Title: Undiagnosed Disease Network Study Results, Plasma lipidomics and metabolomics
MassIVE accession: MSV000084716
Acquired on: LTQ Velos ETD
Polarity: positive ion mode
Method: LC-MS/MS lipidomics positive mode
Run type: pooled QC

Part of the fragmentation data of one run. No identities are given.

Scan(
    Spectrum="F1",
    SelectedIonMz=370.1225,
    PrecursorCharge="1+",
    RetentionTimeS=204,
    mz=[156.1246,233.1631,294.0348,322.1654,337.1801,338.1198,351.2590,352.2034,353.1786,370.1274],
    h=[1,2,2,14,1,6,2,5,6,100]
)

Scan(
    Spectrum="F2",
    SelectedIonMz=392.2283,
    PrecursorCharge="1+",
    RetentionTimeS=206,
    mz=[97.1352,99.0471,113.1470,157.0556,329.0574,332.0961,357.2570,360.2776,374.2855,375.1858],
    h=[20,24,21,34,12,13,35,15,68,100]
)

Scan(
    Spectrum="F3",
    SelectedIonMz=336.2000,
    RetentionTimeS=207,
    mz=[115.0199,204.1588,222.1242,276.2660,278.2682,290.3293,301.2449,304.2155,318.2179,319.1682],
    h=[10,7,9,11,8,8,8,22,100,40]
)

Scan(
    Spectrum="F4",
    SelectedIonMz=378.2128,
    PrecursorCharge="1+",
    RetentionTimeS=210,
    mz=[97.0637,99.0347,101.0500,111.1252,113.1439,141.1522,157.0542,248.2644,360.2751,361.1434],
    h=[59,74,36,22,36,41,77,40,83,100]
)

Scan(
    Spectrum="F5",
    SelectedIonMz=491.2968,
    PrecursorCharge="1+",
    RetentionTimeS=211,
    mz=[111.0905,113.0654,123.0699,157.1394,362.2251,432.2786,456.6597,457.3485,474.4081,475.2982],
    h=[12,16,22,18,33,27,12,28,100,79]
)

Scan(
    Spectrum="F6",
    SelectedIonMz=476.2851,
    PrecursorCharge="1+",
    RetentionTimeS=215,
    mz=[113.0938,123.0833,157.0259,181.1973,346.2775,399.2462,441.1984,444.2686,458.3668,459.2674],
    h=[7,8,7,4,11,7,19,6,18,100]
)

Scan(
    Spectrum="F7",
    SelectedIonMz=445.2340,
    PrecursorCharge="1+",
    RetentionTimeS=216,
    mz=[271.2270,313.2125,399.2583,409.1808,410.2181,413.2734,427.2494,428.1846,429.1534,436.7507],
    h=[33,18,17,31,15,48,100,60,50,25]
)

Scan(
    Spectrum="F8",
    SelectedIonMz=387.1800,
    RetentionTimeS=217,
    mz=[97.0580,105.0423,119.0310,127.0175,145.0223,233.0818,263.0696,265.1169,281.1080,369.2424],
    h=[5,100,6,18,5,5,15,10,46,10]
)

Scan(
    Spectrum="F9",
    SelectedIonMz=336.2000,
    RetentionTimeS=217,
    mz=[93.9831,101.0596,164.1057,237.0286,274.3075,293.2773,315.2365,318.2105,330.2458],
    h=[48,61,73,52,52,50,46,100,51]
)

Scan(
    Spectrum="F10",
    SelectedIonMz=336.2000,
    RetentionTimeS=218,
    mz=[101.1254,113.0379,114.9401,123.0971,164.1572,248.2658,278.2032,304.2204,318.2623,319.1873],
    h=[13,10,10,13,9,14,14,11,100,51]
)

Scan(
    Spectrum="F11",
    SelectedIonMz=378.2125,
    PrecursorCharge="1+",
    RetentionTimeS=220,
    mz=[97.0627,99.0032,113.1009,115.1428,157.0929,248.2161,346.3048,360.3251,361.2468,364.2034],
    h=[36,62,36,54,60,34,38,70,100,31]
)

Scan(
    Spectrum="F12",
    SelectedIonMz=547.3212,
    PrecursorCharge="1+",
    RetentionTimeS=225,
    mz=[417.2148,448.9618,487.2166,489.4050,512.3575,515.1361,528.6791,529.4647,530.4001,547.3176],
    h=[14,6,10,7,11,9,15,40,22,100]
)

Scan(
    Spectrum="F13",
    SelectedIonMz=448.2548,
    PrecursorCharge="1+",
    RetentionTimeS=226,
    mz=[99.0283,115.0717,123.1540,169.0340,318.2226,392.0565,413.1838,430.3153,431.2304,448.2602],
    h=[16,16,17,25,34,32,33,34,100,87]
)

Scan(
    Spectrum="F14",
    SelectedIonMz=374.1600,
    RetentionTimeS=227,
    mz=[148.0507,176.0820,177.0857,374.1563],
    h=[1,23,5,100]
)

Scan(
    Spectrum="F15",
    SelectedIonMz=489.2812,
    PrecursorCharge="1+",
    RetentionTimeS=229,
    mz=[123.0857,359.2778,429.1567,431.2162,445.3784,454.2795,457.1824,471.1618,472.2493,480.7474],
    h=[17,16,24,14,13,32,20,100,91,82]
)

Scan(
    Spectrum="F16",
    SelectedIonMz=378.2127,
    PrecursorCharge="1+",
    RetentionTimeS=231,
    mz=[97.1295,99.1029,111.1354,115.1469,157.1364,248.1882,343.2655,360.2592,361.2086,378.2088],
    h=[15,23,17,19,18,18,14,32,33,100]
)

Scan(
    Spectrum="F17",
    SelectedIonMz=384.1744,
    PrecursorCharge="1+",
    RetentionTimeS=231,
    mz=[158.0988,253.0730,279.1920,338.8917,352.2827,365.4284,366.2474,367.2154],
    h=[3,100,4,1,1,2,3,3]
)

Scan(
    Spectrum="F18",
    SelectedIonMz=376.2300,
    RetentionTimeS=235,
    mz=[97.0348,99.0518,101.1182,113.0129,157.1420,341.0822,345.2220,346.1605,358.2133,359.1615],
    h=[16,40,8,11,48,42,11,33,25,100]
)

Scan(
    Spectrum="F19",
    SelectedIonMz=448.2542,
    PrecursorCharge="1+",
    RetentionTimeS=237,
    mz=[99.0748,115.0438,123.1085,157.0338,169.0688,318.2592,392.0583,413.1810,430.2979,431.2032],
    h=[13,18,13,14,25,33,48,31,38,100]
)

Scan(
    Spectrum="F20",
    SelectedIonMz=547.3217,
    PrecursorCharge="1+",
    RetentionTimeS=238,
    mz=[417.3544,459.3512,487.2490,489.2150,503.3592,511.4148,512.4187,528.6935,529.4196,530.3244],
    h=[36,12,35,16,18,12,32,26,100,57]
)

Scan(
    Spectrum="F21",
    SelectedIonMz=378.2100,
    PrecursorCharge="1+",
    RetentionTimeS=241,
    mz=[91.0718,97.0648,99.0438,101.0587,115.0748,131.0695,331.1446,346.1680,347.1702,363.1691],
    h=[2,3,6,2,3,2,100,84,6,16]
)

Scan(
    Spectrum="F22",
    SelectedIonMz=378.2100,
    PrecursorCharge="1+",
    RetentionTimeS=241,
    mz=[99.1389,113.1161,115.0939,157.0620,248.1632,346.2016,347.1868,360.2574,361.2407,363.2256],
    h=[6,2,5,4,4,100,6,6,8,13]
)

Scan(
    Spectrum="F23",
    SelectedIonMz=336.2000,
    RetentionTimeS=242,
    mz=[97.0511,115.1128,123.1120,224.1332,276.2743,278.1535,300.3347,301.2552,318.1997,319.1838],
    h=[7,8,14,8,16,8,12,8,100,32]
)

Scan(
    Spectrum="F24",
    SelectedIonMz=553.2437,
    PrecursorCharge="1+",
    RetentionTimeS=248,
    mz=[309.1295,339.1277,423.2054,439.2241,465.2702,493.2155,495.1548,521.3300,535.2675,553.2445],
    h=[7,5,9,5,5,8,100,5,17,50]
)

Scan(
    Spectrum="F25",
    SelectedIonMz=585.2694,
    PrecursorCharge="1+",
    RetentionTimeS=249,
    mz=[299.1149,455.2401,497.3467,511.2614,525.2666,527.1900,553.3582,567.2029,568.3370,576.5021],
    h=[12,4,2,2,4,100,3,9,4,2]
)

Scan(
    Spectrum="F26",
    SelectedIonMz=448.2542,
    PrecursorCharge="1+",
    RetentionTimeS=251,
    mz=[99.0974,115.0770,123.0133,157.0752,169.0673,318.1948,392.0913,413.2716,430.3549,431.2221],
    h=[7,6,6,5,9,17,100,14,14,46]
)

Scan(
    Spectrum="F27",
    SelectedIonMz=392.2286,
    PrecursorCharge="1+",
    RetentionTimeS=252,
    mz=[97.0966,99.0292,101.1088,113.0406,157.0886,332.1590,357.1966,374.2609,375.1810,392.2232],
    h=[12,16,8,14,17,9,17,42,59,100]
)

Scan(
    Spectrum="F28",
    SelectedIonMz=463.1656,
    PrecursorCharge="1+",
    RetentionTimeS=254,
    mz=[147.1171,177.0313,239.0466,275.0083,351.0397,407.1022,463.1636],
    h=[3,2,2,24,33,100,26]
)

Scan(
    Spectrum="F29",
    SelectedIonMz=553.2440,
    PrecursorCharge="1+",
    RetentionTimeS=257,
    mz=[309.2300,323.2315,365.1419,421.2968,423.2746,493.2094,495.2246,521.2394,534.5145,535.3530],
    h=[7,7,5,5,12,11,100,6,7,18]
)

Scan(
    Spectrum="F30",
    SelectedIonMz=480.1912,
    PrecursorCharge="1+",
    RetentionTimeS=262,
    mz=[179.0322,369.2607,407.0849,423.0630,424.1337,445.2201,461.3423,462.4839,463.1686,464.0947],
    h=[4,2,2,11,15,2,4,11,100,2]
)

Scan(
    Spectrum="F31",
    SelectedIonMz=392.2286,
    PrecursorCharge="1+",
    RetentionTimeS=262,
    mz=[97.0694,99.0600,113.1397,115.1011,157.1148,332.2340,357.1577,374.3031,375.1939,392.2302],
    h=[9,12,13,9,13,9,21,35,56,100]
)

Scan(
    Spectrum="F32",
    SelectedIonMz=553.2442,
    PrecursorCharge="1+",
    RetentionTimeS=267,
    mz=[321.3346,339.2769,367.2799,423.2805,465.1778,493.3669,495.2214,534.4241,535.2978,536.3482],
    h=[2,2,2,6,2,4,100,4,8,2]
)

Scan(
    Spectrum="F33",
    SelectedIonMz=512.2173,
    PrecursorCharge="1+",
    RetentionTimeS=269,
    mz=[267.1398,435.2495,449.2986,452.3779,454.3655,477.3951,493.3757,494.3818,495.2702,503.3075],
    h=[2,2,2,2,2,3,3,11,100,2]
)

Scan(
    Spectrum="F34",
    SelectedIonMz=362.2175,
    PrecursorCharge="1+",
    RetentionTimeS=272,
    mz=[97.0922,99.0681,101.1163,123.1516,157.1009,232.1913,327.1956,344.2888,345.2394,362.2205],
    h=[13,18,8,8,12,8,9,20,100,88]
)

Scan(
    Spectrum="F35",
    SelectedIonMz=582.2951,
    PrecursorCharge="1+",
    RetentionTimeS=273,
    mz=[452.3197,495.1600,506.9136,521.6912,523.3855,524.3626,547.3593,550.3750,564.1899,565.2960],
    h=[3,100,4,3,3,5,3,4,12,12]
)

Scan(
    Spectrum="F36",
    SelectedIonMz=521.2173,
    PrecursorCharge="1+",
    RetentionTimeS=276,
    mz=[264.2741,391.3216,407.3740,433.2969,461.3116,463.2307,475.4384,486.3914,503.5267,504.3181],
    h=[9,14,15,9,22,15,8,7,100,28]
)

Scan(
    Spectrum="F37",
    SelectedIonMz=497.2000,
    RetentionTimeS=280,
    mz=[195.0420,196.0454,197.0466,314.1240,315.1266,370.1867,371.1893,440.1323,441.1344,497.1968],
    h=[26,13,11,10,10,18,35,38,79,100]
)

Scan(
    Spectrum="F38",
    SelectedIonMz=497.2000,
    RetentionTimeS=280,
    mz=[194.9678,195.9880,367.1804,369.1970,370.1650,371.1971,439.2073,440.1212,441.0846,479.2459],
    h=[4,2,2,2,9,6,22,93,100,3]
)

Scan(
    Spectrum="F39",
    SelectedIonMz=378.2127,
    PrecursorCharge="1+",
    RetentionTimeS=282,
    mz=[97.1143,99.1139,113.0867,115.1182,123.1148,157.0781,248.0935,346.2978,360.2775,361.2091],
    h=[41,71,53,66,38,45,44,37,100,72]
)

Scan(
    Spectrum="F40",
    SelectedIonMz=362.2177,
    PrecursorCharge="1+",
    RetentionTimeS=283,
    mz=[97.0493,99.0664,111.1316,113.0163,115.1392,123.1145,156.9439,327.2851,344.1621,345.1755],
    h=[21,22,11,19,10,11,15,12,31,100]
)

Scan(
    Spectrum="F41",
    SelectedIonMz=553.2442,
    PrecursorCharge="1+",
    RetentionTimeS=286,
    mz=[309.1197,365.1679,423.2716,465.1555,493.3282,495.1964,507.4521,509.1929,535.3607,536.3320],
    h=[8,8,12,11,14,100,10,7,30,8]
)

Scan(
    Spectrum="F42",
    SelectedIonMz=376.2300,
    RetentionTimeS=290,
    mz=[97.0844,99.0744,113.0664,123.0621,157.0751,246.2096,299.2044,320.1494,341.1676,359.1919],
    h=[15,40,12,8,57,6,7,9,41,100]
)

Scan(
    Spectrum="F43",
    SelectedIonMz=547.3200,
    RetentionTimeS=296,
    mz=[417.1878,459.3796,487.4104,489.0665,503.3591,512.3788,528.5551,529.3961,530.2729,538.6479],
    h=[32,14,20,21,12,25,24,100,56,14]
)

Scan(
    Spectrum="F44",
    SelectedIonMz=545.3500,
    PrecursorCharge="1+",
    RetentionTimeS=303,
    mz=[415.2105,468.3330,469.3838,485.3286,486.3458,487.3080,509.3227,510.3058,527.2858,528.2764],
    h=[20,23,19,19,13,28,13,13,100,50]
)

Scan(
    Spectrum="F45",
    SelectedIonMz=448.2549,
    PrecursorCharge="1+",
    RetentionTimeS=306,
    mz=[99.0832,141.0824,157.0908,169.0759,318.1976,393.1036,413.2501,429.3710,430.3791,431.2190],
    h=[17,16,16,26,30,29,28,17,58,100]
)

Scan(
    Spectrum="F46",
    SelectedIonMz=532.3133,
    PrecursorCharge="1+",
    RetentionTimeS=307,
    mz=[403.2477,473.3555,475.4019,487.4368,488.3743,498.3653,514.7974,515.4379,516.2786,524.8807],
    h=[32,45,24,26,98,20,23,100,66,45]
)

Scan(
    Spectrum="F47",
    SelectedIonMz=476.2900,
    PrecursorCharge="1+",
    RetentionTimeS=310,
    mz=[111.0945,112.9872,123.0440,157.1518,346.2248,399.1687,441.2033,458.4478,459.2346,476.2841],
    h=[6,10,9,11,13,9,17,26,100,29]
)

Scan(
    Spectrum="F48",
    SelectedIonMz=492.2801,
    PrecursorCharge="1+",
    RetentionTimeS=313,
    mz=[113.0125,123.0630,362.2299,432.3158,457.2549,473.3783,474.4234,475.2688,483.9559,492.2869],
    h=[12,14,42,17,18,16,60,51,12,100]
)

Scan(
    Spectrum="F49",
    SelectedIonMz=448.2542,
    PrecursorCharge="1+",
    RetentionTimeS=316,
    mz=[99.0454,113.0989,115.0232,157.0665,169.1360,318.1790,393.1287,413.2325,430.3678,431.3080],
    h=[18,17,15,19,26,32,17,24,49,100]
)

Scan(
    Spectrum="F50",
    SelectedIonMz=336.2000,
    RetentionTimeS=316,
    mz=[97.0646,115.0749,119.9812,123.0811,137.0961,164.1073,222.1494,248.2096,318.2075,318.2473],
    h=[74,43,50,76,43,81,48,40,100,72]
)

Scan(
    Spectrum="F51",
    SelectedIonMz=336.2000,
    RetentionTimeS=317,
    mz=[111.1099,113.0821,137.1021,222.2575,278.2659,290.3321,300.2794,301.2570,318.2115,319.2794],
    h=[7,6,6,9,9,10,12,7,100,79]
)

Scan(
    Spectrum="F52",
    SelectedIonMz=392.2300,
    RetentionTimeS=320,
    mz=[97.0622,99.0037,113.1180,115.0828,157.0528,357.1796,373.2346,374.2617,375.1737,392.2270],
    h=[15,20,16,11,19,21,12,58,73,100]
)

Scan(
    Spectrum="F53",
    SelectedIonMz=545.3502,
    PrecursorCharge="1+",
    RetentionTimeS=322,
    mz=[245.0716,415.3650,419.2662,485.2960,501.2251,509.3768,510.3087,526.7726,527.4853,528.4035],
    h=[74,31,100,28,27,32,47,32,89,62]
)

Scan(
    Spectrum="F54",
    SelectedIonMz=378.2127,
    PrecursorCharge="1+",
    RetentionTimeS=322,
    mz=[97.0712,99.0500,113.0768,115.0260,123.1668,141.0597,157.1560,248.2112,360.2821,361.2129],
    h=[41,69,43,46,40,46,47,43,86,100]
)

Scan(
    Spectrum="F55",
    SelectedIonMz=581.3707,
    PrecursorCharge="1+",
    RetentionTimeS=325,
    mz=[104.1069,125.0000,184.0736,258.1104,398.3056,527.3839,545.3945,563.3613,581.3713],
    h=[40,1,100,2,1,7,5,7,33]
)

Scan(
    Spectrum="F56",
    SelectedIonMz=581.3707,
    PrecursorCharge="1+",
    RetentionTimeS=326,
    mz=[184.0578,451.2667,521.3179,523.3140,527.4423,545.4055,546.2322,562.6678,563.4161,564.2612],
    h=[34,2,3,2,4,11,1,7,100,3]
)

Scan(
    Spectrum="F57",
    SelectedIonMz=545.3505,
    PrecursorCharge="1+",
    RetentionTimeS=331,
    mz=[311.1176,327.3116,413.2483,415.3412,419.2049,485.1588,487.0684,510.3611,527.1447,528.2592],
    h=[20,14,22,18,31,25,26,15,100,75]
)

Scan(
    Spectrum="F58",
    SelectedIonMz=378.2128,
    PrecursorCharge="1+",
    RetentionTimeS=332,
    mz=[97.0266,99.0862,113.0984,115.0763,123.0955,141.0932,157.0286,360.1958,361.2292,378.2174],
    h=[35,54,28,37,20,24,26,47,39,100]
)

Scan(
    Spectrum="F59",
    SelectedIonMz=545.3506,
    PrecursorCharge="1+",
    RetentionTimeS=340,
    mz=[256.2717,372.3565,413.2325,415.1992,485.2206,509.4733,510.3395,526.5346,527.3892,528.4658],
    h=[12,16,13,16,16,12,23,17,100,38]
)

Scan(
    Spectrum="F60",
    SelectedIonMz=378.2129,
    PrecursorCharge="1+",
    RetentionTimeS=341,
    mz=[99.1091,111.1244,113.1394,115.0962,123.1095,142.1032,157.1249,248.2312,360.2507,361.2315],
    h=[38,29,42,57,39,29,38,35,100,67]
)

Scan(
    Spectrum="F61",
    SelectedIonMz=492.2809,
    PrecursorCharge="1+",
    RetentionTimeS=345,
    mz=[113.0321,123.0107,157.0550,184.1434,362.1770,432.3135,473.4171,474.3160,475.2332,483.5779],
    h=[7,8,6,20,17,11,8,100,28,6]
)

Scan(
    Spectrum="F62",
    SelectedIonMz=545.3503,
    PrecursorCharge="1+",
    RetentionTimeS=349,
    mz=[415.2544,457.4304,485.3043,487.3904,510.3129,526.5467,527.4429,528.3466,536.1949,536.8531],
    h=[29,29,41,43,62,29,92,100,83,29]
)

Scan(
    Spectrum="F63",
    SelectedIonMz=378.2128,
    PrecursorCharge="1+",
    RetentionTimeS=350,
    mz=[99.0250,111.0739,113.0829,115.0152,139.0811,157.0431,219.0629,248.2252,360.3010,361.1336],
    h=[100,43,52,87,37,58,37,40,84,87]
)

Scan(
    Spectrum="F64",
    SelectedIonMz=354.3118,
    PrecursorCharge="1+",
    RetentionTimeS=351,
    mz=[175.1090,266.2610,294.3640,295.1383,296.2729,308.3181,318.3184,319.2548,336.2041,337.2260],
    h=[9,7,13,9,14,12,24,7,100,44]
)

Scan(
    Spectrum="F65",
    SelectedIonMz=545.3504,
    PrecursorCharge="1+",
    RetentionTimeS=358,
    mz=[283.1098,313.2456,415.3357,457.3199,485.3383,487.4113,509.3601,510.3537,527.2536,528.3278],
    h=[12,12,30,14,20,15,12,21,100,72]
)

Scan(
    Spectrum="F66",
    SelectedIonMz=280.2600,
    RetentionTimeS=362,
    mz=[156.1099,165.1743,170.1661,179.2086,184.1634,198.1740,245.2312,262.2584,263.2426,280.2609],
    h=[2,4,3,4,2,2,44,7,100,11]
)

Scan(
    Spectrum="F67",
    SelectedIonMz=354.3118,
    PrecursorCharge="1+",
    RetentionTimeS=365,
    mz=[123.1409,265.2487,267.1512,294.3231,296.2583,308.3426,313.2787,318.3800,336.2819,337.2502],
    h=[10,9,10,13,10,16,9,14,100,28]
)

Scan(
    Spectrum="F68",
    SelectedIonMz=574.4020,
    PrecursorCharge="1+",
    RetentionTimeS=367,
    mz=[239.0318,255.2375,487.3962,514.3514,532.1353,538.6450,539.3575,555.5544,556.4305,557.3392],
    h=[8,10,9,14,9,16,48,13,46,100]
)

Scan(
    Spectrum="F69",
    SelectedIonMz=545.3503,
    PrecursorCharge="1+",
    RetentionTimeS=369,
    mz=[267.2103,355.2177,415.2228,485.7440,502.2619,510.3656,526.8021,527.4258,528.4181,529.1512],
    h=[52,31,55,81,29,35,100,57,78,27]
)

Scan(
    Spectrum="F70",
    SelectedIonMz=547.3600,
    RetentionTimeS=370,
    mz=[417.3361,459.4302,487.3228,489.3241,501.4388,503.3511,511.5201,512.3869,529.3304,530.3904],
    h=[21,16,21,22,14,13,13,21,100,91]
)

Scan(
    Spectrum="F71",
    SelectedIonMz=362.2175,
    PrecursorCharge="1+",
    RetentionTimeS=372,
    mz=[97.1145,99.0787,101.0511,111.1324,113.0660,115.1286,141.1714,157.0720,344.2898,345.1551],
    h=[17,24,12,7,13,7,8,21,31,100]
)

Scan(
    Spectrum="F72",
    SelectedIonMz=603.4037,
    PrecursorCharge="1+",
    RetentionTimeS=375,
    mz=[473.2200,515.3867,527.3057,541.5562,543.3145,545.3699,568.4200,585.3604,586.4144,594.5907],
    h=[5,3,2,2,4,100,2,16,7,2]
)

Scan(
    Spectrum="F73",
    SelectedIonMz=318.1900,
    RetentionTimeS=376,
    mz=[97.0978,99.0733,109.0904,113.0810,157.0848,169.1495,243.0853,283.1573,300.3627,301.1747],
    h=[12,18,7,6,35,7,9,9,18,100]
)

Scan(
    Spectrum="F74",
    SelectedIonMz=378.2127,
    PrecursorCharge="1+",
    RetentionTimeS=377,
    mz=[97.0650,99.0761,111.0862,113.1120,115.1112,123.0372,141.1615,318.1276,360.3464,361.1953],
    h=[43,73,27,34,37,40,30,31,100,82]
)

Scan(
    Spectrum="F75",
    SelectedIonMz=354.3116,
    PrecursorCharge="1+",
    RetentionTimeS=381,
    mz=[116.0608,175.2094,209.1102,267.0261,294.2457,295.0461,296.1636,308.2578,336.2818,337.2637],
    h=[24,17,10,14,11,20,13,23,100,37]
)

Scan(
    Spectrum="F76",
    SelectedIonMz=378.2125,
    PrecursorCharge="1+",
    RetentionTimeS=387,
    mz=[97.1041,99.0619,113.1408,115.0800,123.1463,141.1207,157.1287,248.1196,360.3355,361.2151],
    h=[41,51,31,54,32,35,38,36,100,82]
)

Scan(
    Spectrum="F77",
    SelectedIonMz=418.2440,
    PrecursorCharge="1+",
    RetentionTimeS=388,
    mz=[275.2466,331.2329,359.1468,361.2495,363.2567,373.2591,383.3597,400.6984,401.3589,402.3444],
    h=[7,12,11,13,45,16,14,8,100,26]
)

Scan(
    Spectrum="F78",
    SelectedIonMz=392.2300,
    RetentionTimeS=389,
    mz=[97.0861,113.1006,149.0907,157.0967,252.1712,356.3086,357.1593,373.3153,374.2677,375.1477],
    h=[15,26,14,25,19,15,30,21,100,86]
)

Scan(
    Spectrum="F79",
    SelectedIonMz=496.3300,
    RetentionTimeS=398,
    mz=[104.0803,105.0489,184.0319,185.0291,186.0364,440.1435,476.3239,477.3551,478.3149,479.3287],
    h=[8,3,24,10,5,1,5,41,100,13]
)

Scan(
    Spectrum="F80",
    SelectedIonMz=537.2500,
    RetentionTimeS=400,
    mz=[304.9045,322.9146,340.2549,360.8392,419.8528,435.8463,436.8530,453.8586,477.8700,478.8662],
    h=[18,18,5,8,46,11,4,8,4,100]
)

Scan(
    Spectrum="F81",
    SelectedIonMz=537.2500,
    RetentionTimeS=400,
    mz=[407.2995,419.9012,477.1739,477.9070,479.0029,501.4635,518.5708,519.4048,520.1909,528.2360],
    h=[18,56,35,20,100,12,15,88,21,19]
)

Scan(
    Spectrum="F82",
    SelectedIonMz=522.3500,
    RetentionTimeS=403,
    mz=[104.1070,105.1107,184.0736,185.0772,186.0779,504.3354,522.3544],
    h=[3,1,100,41,29,4,6]
)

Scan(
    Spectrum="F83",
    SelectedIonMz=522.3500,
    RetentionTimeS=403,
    mz=[125.0764,184.0848,185.0706,186.0635,486.4312,502.4203,503.4304,504.3794,505.1430],
    h=[2,69,30,21,1,4,6,100,5]
)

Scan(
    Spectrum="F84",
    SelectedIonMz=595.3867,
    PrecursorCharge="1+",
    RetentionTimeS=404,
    mz=[184.0475,527.4337,541.3839,559.4534,576.5867,577.4435,578.5033],
    h=[24,12,1,6,2,100,1]
)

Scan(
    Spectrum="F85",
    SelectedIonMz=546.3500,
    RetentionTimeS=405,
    mz=[104.1070,105.1102,106.1110,184.0736,185.0772,186.0780,259.1149,527.3292,528.3359,546.3463],
    h=[47,15,2,100,34,22,1,2,15,57]
)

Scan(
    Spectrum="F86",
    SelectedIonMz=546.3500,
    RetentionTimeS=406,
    mz=[184.0534,185.0532,186.0634,526.3466,527.3577,528.3172,529.3213],
    h=[35,12,4,3,99,100,32]
)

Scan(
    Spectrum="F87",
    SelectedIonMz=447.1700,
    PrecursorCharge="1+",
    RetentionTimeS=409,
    mz=[216.1990,259.0602,272.2123,280.1387,335.1118,336.1782,391.1232,392.0850,430.3766,431.2763],
    h=[10,10,21,16,21,100,43,71,14,10]
)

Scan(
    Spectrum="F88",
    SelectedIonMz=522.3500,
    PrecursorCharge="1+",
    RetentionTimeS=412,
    mz=[104.1069,105.1102,106.1105,125.0001,184.0736,185.0772,186.0779,339.2828,504.3363,522.3464],
    h=[44,15,1,2,100,37,28,2,12,25]
)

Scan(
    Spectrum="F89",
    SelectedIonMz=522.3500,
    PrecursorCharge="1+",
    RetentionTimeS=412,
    mz=[184.0656,185.0522,186.0725,502.3497,503.3918,504.3333,522.3470],
    h=[21,9,5,4,25,100,6]
)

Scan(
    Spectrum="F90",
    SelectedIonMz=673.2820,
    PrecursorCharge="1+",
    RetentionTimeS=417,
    mz=[198.9926,239.0474,275.0242,331.0870,387.1494,449.0328,505.0955,561.1576,617.2208,673.2836],
    h=[9,2,2,23,21,2,28,100,53,8]
)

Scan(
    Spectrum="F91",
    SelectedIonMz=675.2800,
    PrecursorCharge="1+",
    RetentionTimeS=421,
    mz=[200.9894,333.0835,389.1466,506.0987,507.0926,562.1604,563.1558,618.2239,619.2189,675.2815],
    h=[7,18,17,3,25,13,100,6,62,10]
)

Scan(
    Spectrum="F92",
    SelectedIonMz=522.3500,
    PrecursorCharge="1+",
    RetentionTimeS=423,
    mz=[104.1069,105.1102,184.0735,185.0771,186.0779,339.2781,458.4093,461.2052,504.3356,522.3464],
    h=[47,16,100,41,28,2,2,9,13,29]
)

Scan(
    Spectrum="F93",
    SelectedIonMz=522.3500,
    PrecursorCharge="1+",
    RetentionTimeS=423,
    mz=[184.0747,185.0704,186.0834,458.4809,461.2898,502.4329,503.5197,504.4124,505.3500],
    h=[11,6,5,1,10,4,3,100,3]
)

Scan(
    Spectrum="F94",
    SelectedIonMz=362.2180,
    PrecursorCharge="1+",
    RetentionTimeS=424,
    mz=[97.0949,99.1065,113.0461,115.0770,123.1028,157.1375,302.3361,344.3409,345.1573,362.2136],
    h=[11,16,13,6,7,11,13,35,84,100]
)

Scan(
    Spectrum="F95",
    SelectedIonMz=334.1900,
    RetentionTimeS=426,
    mz=[101.1218,113.1233,115.0709,123.0796,169.1125,171.1371,215.1861,299.1075,316.2880,317.1203],
    h=[23,16,22,17,15,37,16,25,83,100]
)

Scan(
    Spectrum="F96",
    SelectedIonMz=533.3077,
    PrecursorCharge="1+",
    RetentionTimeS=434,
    mz=[403.3431,445.2500,457.3353,473.1924,475.2084,501.4460,514.5123,515.3777,516.2841,524.8506],
    h=[14,13,24,25,20,32,13,100,31,42]
)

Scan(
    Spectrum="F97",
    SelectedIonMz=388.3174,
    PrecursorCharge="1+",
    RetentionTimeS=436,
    mz=[169.1711,269.3140,279.1945,325.3356,326.3313,342.3815,353.2322,370.4052,371.2014,371.8039],
    h=[5,7,3,3,2,5,9,10,100,2]
)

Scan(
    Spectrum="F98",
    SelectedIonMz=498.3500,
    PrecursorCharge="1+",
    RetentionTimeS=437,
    mz=[104.1070,184.0735,185.0772,186.0778,480.3335],
    h=[4,100,41,32,4]
)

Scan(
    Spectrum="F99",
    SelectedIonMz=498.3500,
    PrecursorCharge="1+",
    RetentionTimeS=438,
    mz=[124.9769,184.0963,185.0671,186.0742,478.4562,479.4240,480.4042,481.3683,498.3461],
    h=[2,85,34,20,5,45,100,2,5]
)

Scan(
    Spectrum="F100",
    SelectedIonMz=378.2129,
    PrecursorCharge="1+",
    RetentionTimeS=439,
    mz=[99.1076,101.0443,112.9829,115.0928,123.0683,157.0654,248.1273,292.8626,360.2701,361.2213],
    h=[52,23,29,32,27,39,38,40,100,73]
)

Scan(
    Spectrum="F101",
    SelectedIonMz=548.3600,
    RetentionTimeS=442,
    mz=[125.1124,184.0951,185.1060,186.1521,528.5466,529.4308,530.4069,531.2360],
    h=[1,26,8,3,4,69,100,5]
)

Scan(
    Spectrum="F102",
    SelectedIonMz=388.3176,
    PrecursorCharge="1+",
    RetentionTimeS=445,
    mz=[169.1816,289.3196,311.3185,325.2973,342.3283,343.1871,353.2353,370.3352,371.2534,388.3164],
    h=[3,2,4,5,3,4,10,17,100,42]
)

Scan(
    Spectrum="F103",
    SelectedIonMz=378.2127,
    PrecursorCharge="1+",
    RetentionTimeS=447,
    mz=[97.1312,99.1135,113.1161,115.0913,157.0735,195.1955,248.1577,322.1707,360.2776,361.3021],
    h=[33,42,36,32,31,30,35,49,100,81]
)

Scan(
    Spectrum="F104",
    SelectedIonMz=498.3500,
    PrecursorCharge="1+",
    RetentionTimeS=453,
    mz=[104.1069,105.1101,184.0735,185.0772,186.0779,314.2772,315.2797,479.3324,480.3356,498.3462],
    h=[43,13,100,34,23,2,2,3,9,22]
)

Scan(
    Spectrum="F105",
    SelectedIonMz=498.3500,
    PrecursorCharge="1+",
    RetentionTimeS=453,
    mz=[104.1209,105.1043,184.0765,185.0714,186.1115,479.3839,480.3402],
    h=[7,3,25,8,2,100,36]
)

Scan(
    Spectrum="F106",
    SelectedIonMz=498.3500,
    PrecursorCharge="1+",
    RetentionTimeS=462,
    mz=[104.1069,105.1101,106.1105,184.0735,185.0771,186.0778,314.2779,315.2803,480.3349,498.3459],
    h=[49,17,3,100,43,31,1,3,14,33]
)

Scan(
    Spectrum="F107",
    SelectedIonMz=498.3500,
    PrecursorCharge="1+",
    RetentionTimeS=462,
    mz=[104.1117,184.0729,185.0862,186.0743,478.3958,479.4278,480.3833,480.9998],
    h=[7,23,11,6,4,51,100,3]
)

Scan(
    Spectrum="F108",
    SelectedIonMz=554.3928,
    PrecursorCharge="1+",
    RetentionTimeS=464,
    mz=[312.1581,424.3673,494.1451,495.3257,496.3495,519.4095,536.5961,537.4220,545.9218,554.3854],
    h=[3,3,4,16,100,3,12,33,7,98]
)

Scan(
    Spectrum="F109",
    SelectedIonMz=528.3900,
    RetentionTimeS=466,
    mz=[104.1070,184.0736,258.1104,345.3278,510.3834,528.3937],
    h=[44,100,2,2,11,38]
)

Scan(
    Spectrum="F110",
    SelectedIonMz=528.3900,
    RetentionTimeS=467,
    mz=[184.0352,510.4193,511.3817],
    h=[28,100,4]
)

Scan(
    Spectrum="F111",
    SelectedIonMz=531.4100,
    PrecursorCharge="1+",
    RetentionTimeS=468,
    mz=[104.1069,105.1102,106.1108,184.0736,185.0772,186.0778,259.1161,348.3402,513.3955,531.4056],
    h=[46,16,1,100,36,28,1,2,13,30]
)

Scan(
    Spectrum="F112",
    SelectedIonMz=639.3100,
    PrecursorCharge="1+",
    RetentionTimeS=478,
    mz=[337.0243,338.0276,393.0863,394.0895,395.0920,526.1841,527.1868,582.2463,583.2493,639.3120],
    h=[3,3,5,8,7,16,31,25,100,16]
)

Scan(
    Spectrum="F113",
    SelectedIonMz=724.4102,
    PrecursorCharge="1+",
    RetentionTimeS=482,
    mz=[291.2404,544.4084,593.4771,594.3613,664.2184,665.4471,678.3461,689.8466,706.3042,707.4978],
    h=[37,37,37,46,68,45,42,68,94,100]
)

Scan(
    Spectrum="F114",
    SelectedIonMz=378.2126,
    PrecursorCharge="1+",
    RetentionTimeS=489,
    mz=[99.0793,113.1289,115.1090,141.0905,157.1205,195.1969,248.2071,318.1366,360.2726,361.2173],
    h=[50,31,29,34,32,33,32,25,100,51]
)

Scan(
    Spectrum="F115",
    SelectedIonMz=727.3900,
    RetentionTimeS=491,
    mz=[313.1198,369.1832,370.1850,557.2088,613.2698,614.2733,669.3321,670.3369,671.3440,727.3861],
    h=[2,13,2,6,43,12,100,32,3,26]
)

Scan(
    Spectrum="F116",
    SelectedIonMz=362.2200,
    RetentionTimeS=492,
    mz=[99.0221,101.1109,111.0633,113.0597,115.1131,157.1314,232.2277,301.9920,326.3630,345.0096],
    h=[11,6,7,11,6,8,7,8,13,100]
)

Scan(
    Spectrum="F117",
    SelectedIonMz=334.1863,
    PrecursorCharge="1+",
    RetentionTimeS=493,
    mz=[97.0516,101.1127,109.0670,149.1369,157.1793,169.1084,171.1695,299.2157,316.1580,317.1402],
    h=[23,28,16,16,21,29,26,18,84,100]
)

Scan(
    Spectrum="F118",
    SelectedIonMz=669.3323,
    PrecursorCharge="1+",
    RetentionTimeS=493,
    mz=[181.0262,245.0941,283.1098,313.1203,339.1725,369.1829,501.1440,557.2072,613.2697,669.3320],
    h=[17,7,11,29,3,100,4,55,98,46]
)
